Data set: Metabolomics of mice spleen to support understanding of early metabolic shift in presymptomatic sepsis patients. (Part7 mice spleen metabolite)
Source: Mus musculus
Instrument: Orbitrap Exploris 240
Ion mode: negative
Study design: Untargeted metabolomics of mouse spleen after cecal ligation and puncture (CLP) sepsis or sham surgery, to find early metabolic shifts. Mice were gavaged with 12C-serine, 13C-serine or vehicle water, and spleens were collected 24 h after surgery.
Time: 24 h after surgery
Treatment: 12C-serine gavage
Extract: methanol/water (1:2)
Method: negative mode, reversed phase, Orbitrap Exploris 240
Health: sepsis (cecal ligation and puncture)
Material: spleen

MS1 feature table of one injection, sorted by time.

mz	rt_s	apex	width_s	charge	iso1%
353.974	278	1.3e5	3	-	-
343.946	278	8.5e4	2	-	-
345.942	278	5.9e4	5	-	-
217.083	278	5.6e4	3	-	-
103.040	278	3.3e5	4	-	-
429.986	278	5.4e4	3	-	-
276.102	279	4.8e5	3	-	-
387.225	279	5.4e4	5	-	-
344.031	280	2.6e5	3	-	-
345.039	280	1.5e5	3	-	-
371.082	280	1.3e5	3	-	-
334.003	280	1.2e5	3	-	-
369.979	280	1.0e5	3	-	-
201.124	280	7.7e4	3	-	-
371.976	280	6.8e4	3	-	-
257.089	280	6.8e4	3	-	-
436.093	280	6.5e4	3	-	-
130.087	280	6.1e4	3	-	-
259.094	280	4.3e5	3	-	-
757.915	280	3.5e5	3	2	64
302.136	280	2.0e5	3	-	-
274.141	280	1.3e5	2	-	-
260.940	280	9.6e4	3	-	-
286.888	280	9.2e4	3	-	-
250.911	280	9.0e4	3	-	-
158.925	280	8.4e4	4	-	-
371.241	280	7.6e4	3	-	-
162.023	280	7.5e4	3	-	-
780.918	280	6.8e4	3	-	-
288.885	280	6.2e4	3	-	-
296.917	280	5.5e4	3	-	-
403.068	281	4.5e5	3	-	-
393.040	281	3.2e5	3	-	-
372.139	281	2.0e5	3	-	-
383.011	281	1.7e5	3	-	-
233.930	281	1.3e5	53	-	-
385.008	281	1.1e5	3	-	-
358.071	281	1.1e5	3	-	-
395.036	281	9.7e4	3	-	-
236.930	281	7.8e4	21	-	-
307.969	281	6.4e4	3	-	-
360.071	281	5.9e4	3	-	-
317.998	281	5.7e4	3	-	-
315.168	282	1.7e5	3	-	-
332.146	282	1.2e5	2	-	-
419.990	282	3.7e5	3	-	-
263.071	282	3.4e5	3	1	12
245.060	282	2.9e5	3	-	-
464.988	282	2.5e5	3	-	-
404.205	282	1.8e5	3	-	-
454.959	282	1.6e5	2	-	-
444.930	282	1.3e5	3	-	-
415.145	282	1.2e5	3	-	-
247.962	282	1.1e5	3	-	-
337.129	282	1.0e5	3	-	-
301.152	282	6.8e4	3	-	-
304.152	283	1.4e5	3	-	-
237.934	283	7.3e4	3	-	-
201.088	284	3.9e5	3	1	8
161.045	284	2.9e5	3	-	-
213.124	284	1.7e5	3	-	-
851.448	284	1.4e5	3	-	-
816.436	284	1.2e5	3	2	91
403.105	284	8.1e4	3	-	-
408.202	284	4.9e5	3	1	20
486.219	284	4.2e5	3	-	-
435.221	284	2.4e5	3	-	-
418.231	284	2.1e5	3	-	-
261.109	284	1.5e5	3	-	-
340.199	284	1.5e5	3	-	-
217.083	284	1.0e5	3	-	-
417.032	284	5.8e4	4	-	-
345.128	285	2.9e5	3	-	-
235.120	285	2.8e5	2	-	-
437.089	285	2.8e5	4	1	23
331.060	285	2.7e5	3	-	-
381.139	285	2.3e5	2	-	-
330.052	285	2.2e5	3	-	-
372.225	285	2.2e5	3	-	-
321.031	285	2.1e5	3	-	-
303.123	285	2.1e5	2	-	-
348.008	285	1.7e5	3	-	-
267.146	285	1.7e5	2	-	-
392.092	285	1.6e5	3	1	19
320.023	285	1.6e5	3	-	-
337.980	285	1.4e5	3	-	-
347.104	285	1.4e5	3	-	-
427.061	285	1.3e5	3	1	28
333.060	285	1.1e5	3	-	-
364.033	285	9.2e4	3	-	-
374.062	285	9.0e4	3	-	-
379.006	285	7.4e4	3	-	-
232.132	285	7.1e4	2	-	-
316.152	285	6.6e4	4	-	-
299.123	285	6.3e4	2	-	-
444.045	285	6.2e4	3	-	-
323.029	285	6.0e4	3	-	-
476.990	285	5.4e4	3	-	-
359.994	286	9.0e4	3	-	-
322.020	286	5.9e4	3	-	-
354.004	286	5.3e4	3	-	-
170.871	286	1.8e5	19	-	-
603.338	286	1.7e5	3	-	-
155.874	286	1.6e5	24	-	-
497.177	286	1.6e5	2	-	-
461.200	286	6.0e4	2	-	-
239.903	287	2.1e5	25	-	-
134.988	287	9.0e4	27	-	-
153.900	287	5.9e4	15	-	-
494.790	287	5.9e4	24	1	23
193.877	287	5.8e4	17	-	-
485.237	287	5.7e4	3	-	-
240.855	287	5.3e4	19	-	-
301.131	288	3.6e5	3	1	24
251.053	288	2.3e5	3	-	-
375.918	288	1.8e5	3	-	-
339.941	288	1.6e5	3	1	9
274.141	288	1.3e5	3	-	-
349.970	288	1.1e5	3	-	-
377.915	288	1.1e5	3	-	-
318.167	288	7.0e4	3	-	-
542.300	288	8.5e4	2	2	87
420.975	288	7.2e4	3	-	-
288.120	289	1.8e5	3	-	-
240.099	289	1.2e5	3	-	-
346.162	289	1.0e5	3	-	-
136.863	289	1.0e5	25	-	-
244.130	290	2.1e5	3	1	10
373.209	290	1.2e5	3	1	20
286.189	290	9.3e4	3	-	-
831.422	290	7.2e4	3	-	-
345.178	290	6.6e4	3	-	-
215.868	290	4.4e5	13	-	-
125.873	290	4.1e5	10	-	-
382.173	290	3.4e5	3	1	16
217.866	290	3.0e5	14	-	-
886.465	290	2.8e5	3	2	86
219.845	290	1.5e5	14	-	-
307.856	290	1.2e5	24	-	-
123.902	290	8.5e4	17	-	-
511.793	290	7.4e4	21	1	27
163.847	290	5.3e4	10	-	-
127.870	291	2.7e5	11	-	-
207.837	291	1.4e5	11	-	-
205.840	291	1.3e5	10	-	-
197.808	291	6.2e4	7	-	-
223.902	291	5.6e4	14	-	-
402.113	291	5.3e4	3	-	-
277.086	292	4.1e5	4	1	10
231.099	292	4.0e5	3	1	9
199.072	292	1.1e5	3	-	-
628.270	292	1.0e5	3	-	-
414.247	292	7.3e4	3	-	-
409.034	292	5.5e4	3	-	-
330.016	292	5.3e4	3	-	-
258.146	292	1.9e5	3	-	-
561.152	292	8.1e4	2	-	-
515.146	292	7.5e4	2	-	-
418.145	292	7.2e4	3	-	-
730.365	293	3.9e5	3	1	43
343.199	293	1.7e5	3	-	-
438.211	293	1.0e5	3	-	-
393.040	293	8.8e4	3	-	-
429.017	293	8.8e4	3	-	-
197.890	293	6.1e4	17	-	-
888.446	293	5.4e4	3	-	-
227.894	294	2.9e5	21	1	5
601.248	294	2.5e5	3	1	27
126.881	294	2.0e5	23	-	-
180.900	294	1.9e5	25	-	-
302.172	294	1.7e5	3	-	-
172.868	294	1.1e5	21	-	-
183.848	294	1.1e5	23	-	-
211.918	294	1.1e5	15	-	-
187.861	294	1.0e5	16	-	-
221.842	294	1.0e5	11	-	-
315.168	294	9.0e4	3	-	-
326.830	294	8.8e4	16	-	-
349.868	294	7.3e4	31	-	-
667.354	294	6.9e4	3	-	-
248.887	294	6.9e4	15	-	-
338.859	294	5.8e4	23	-	-
237.933	294	5.5e4	14	-	-
257.819	294	5.4e4	10	-	-
137.899	294	2.4e5	15	-	-
229.874	294	2.3e5	17	-	-
197.902	294	1.6e5	21	-	-
128.878	294	1.3e5	19	-	-
329.183	294	1.1e5	3	-	-
231.871	294	9.8e4	14	-	-
238.858	294	9.1e4	19	-	-
199.899	294	7.3e4	15	-	-
465.787	294	5.7e4	22	-	-
167.928	294	5.6e4	15	-	-
149.887	294	5.6e4	15	-	-
637.343	295	3.4e5	3	1	32
357.226	295	1.6e5	3	-	-
823.444	295	1.5e5	3	2	81
695.349	295	1.3e5	3	-	-
361.961	296	4.0e5	3	-	-
